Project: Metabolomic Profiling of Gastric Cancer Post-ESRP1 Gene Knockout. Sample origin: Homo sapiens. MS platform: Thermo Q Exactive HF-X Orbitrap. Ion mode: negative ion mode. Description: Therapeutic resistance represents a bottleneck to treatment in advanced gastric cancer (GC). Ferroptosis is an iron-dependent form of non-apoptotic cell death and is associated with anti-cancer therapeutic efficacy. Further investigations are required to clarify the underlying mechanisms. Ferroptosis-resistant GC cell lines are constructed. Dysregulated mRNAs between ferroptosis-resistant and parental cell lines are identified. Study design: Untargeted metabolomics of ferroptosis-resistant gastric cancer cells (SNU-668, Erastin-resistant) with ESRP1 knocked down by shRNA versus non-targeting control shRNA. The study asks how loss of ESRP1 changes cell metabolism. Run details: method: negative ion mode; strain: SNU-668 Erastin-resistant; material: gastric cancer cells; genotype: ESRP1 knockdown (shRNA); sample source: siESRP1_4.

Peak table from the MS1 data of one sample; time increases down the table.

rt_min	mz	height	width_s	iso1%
6.25	410.2365	4.5e5	3	-
6.25	204.9240	4.5e5	11	-
6.25	360.2210	4.3e5	5	-
6.25	224.8265	4.1e5	18	-
6.25	847.5811	4.1e5	17	-
6.25	581.3202	3.5e5	3	-
6.25	556.2987	3.5e5	3	-
6.25	208.8365	3.2e5	11	-
6.25	124.8902	3.2e5	11	-
6.25	502.2936	1.4e6	3	36
6.25	504.3090	9.2e5	4	-
6.25	284.2230	5.4e5	2	-
6.25	357.1738	5.0e5	5	-
6.25	546.2824	4.5e5	5	-
6.25	752.5357	3.2e5	8	-
6.26	507.2718	7.3e5	4	-
6.26	199.7534	6.9e5	20	-
6.26	195.7999	6.7e5	12	-
6.26	464.2777	5.3e5	4	-
6.26	386.2365	5.2e5	5	-
6.26	353.7782	3.5e5	14	-
6.26	369.7519	3.0e5	16	-
6.27	243.1963	1.8e6	2	26
6.27	299.2590	1.6e6	3	19
6.27	159.8592	9.4e5	21	-
6.27	434.2671	8.6e5	3	25
6.27	533.2876	4.1e5	2	-
6.27	119.9066	3.8e5	12	-
6.27	179.8916	3.8e5	10	-
6.27	404.2470	3.4e5	5	-
6.27	580.3177	3.0e5	3	-
6.28	805.5785	1.4e6	12	-
6.28	374.2465	1.1e6	3	-
6.28	338.2700	9.7e5	2	-
6.28	621.3035	6.8e5	4	34
6.28	243.9528	6.5e5	14	-
6.28	173.9254	4.8e5	10	-
6.28	319.8167	4.2e5	10	-
6.28	164.8967	4.0e5	14	-
6.28	92.9108	3.6e5	8	-
6.29	463.2932	2.6e6	3	30
6.29	293.1792	2.3e6	4	12
6.29	709.5050	1.2e6	5	51
6.29	840.5307	1.1e6	4	59
6.29	287.2226	7.7e5	4	-
6.29	736.5238	6.0e5	5	60
6.29	371.1893	4.8e5	6	-
6.29	321.8138	4.7e5	13	-
6.29	492.3081	3.4e5	3	-
6.29	383.1425	2.7e6	5	21
6.29	410.1614	1.1e6	4	22
6.29	337.1843	8.8e5	5	-
6.29	719.5343	8.2e5	4	40
6.29	745.5551	7.2e5	12	-
6.29	824.5435	7.0e5	11	39
6.29	659.5131	6.8e5	6	39
6.29	460.2828	6.4e5	2	-
6.29	393.1715	6.2e5	3	-
6.29	441.1010	4.0e5	3	-
6.29	769.5340	3.3e5	4	-
6.29	399.1161	3.2e5	4	-
6.29	88.0393	2.9e5	5	-
6.30	269.2122	2.1e6	5	20
6.30	422.2674	1.3e6	3	20
6.30	850.5592	7.4e5	4	45
6.30	510.2360	6.8e5	2	-
6.30	447.2983	3.8e5	2	-
6.31	134.8962	1.1e6	6	-
6.31	281.2484	1.0e6	7	-
6.31	814.5152	7.9e5	11	-
6.31	183.0123	5.3e5	17	-
6.31	563.2709	5.2e5	2	-
6.31	711.5038	4.8e5	6	-
6.31	816.5144	4.4e5	10	-
6.32	522.2828	2.1e6	4	22
6.32	714.5069	1.7e6	6	51
6.32	536.2515	1.4e6	3	50
6.32	748.5126	1.4e6	8	-
6.32	496.2674	3.4e5	3	-
6.32	130.0500	3.3e5	13	-
6.32	824.4574	3.2e5	4	-
6.33	156.8649	3.0e6	19	-
6.33	738.4840	2.2e6	8	50
6.33	295.2276	2.0e6	3	20
6.33	197.8612	1.2e6	12	-
6.33	118.9257	7.8e5	2	-
6.33	337.2050	6.9e5	4	-
6.33	735.5210	6.7e5	4	-
6.33	301.2171	5.6e5	3	-
6.33	158.8620	5.2e5	17	-
6.33	374.2350	3.6e5	3	-
6.33	245.7519	3.2e5	4	-
6.33	823.4621	3.0e5	6	-
6.33	117.9276	2.7e6	13	-
6.33	688.4917	6.2e5	5	49
6.33	134.8874	4.6e5	3	-
6.34	132.8668	2.0e6	6	-
6.34	283.2277	1.6e6	2	-
6.34	197.7581	1.2e6	7	-
6.34	195.8628	1.1e6	17	-
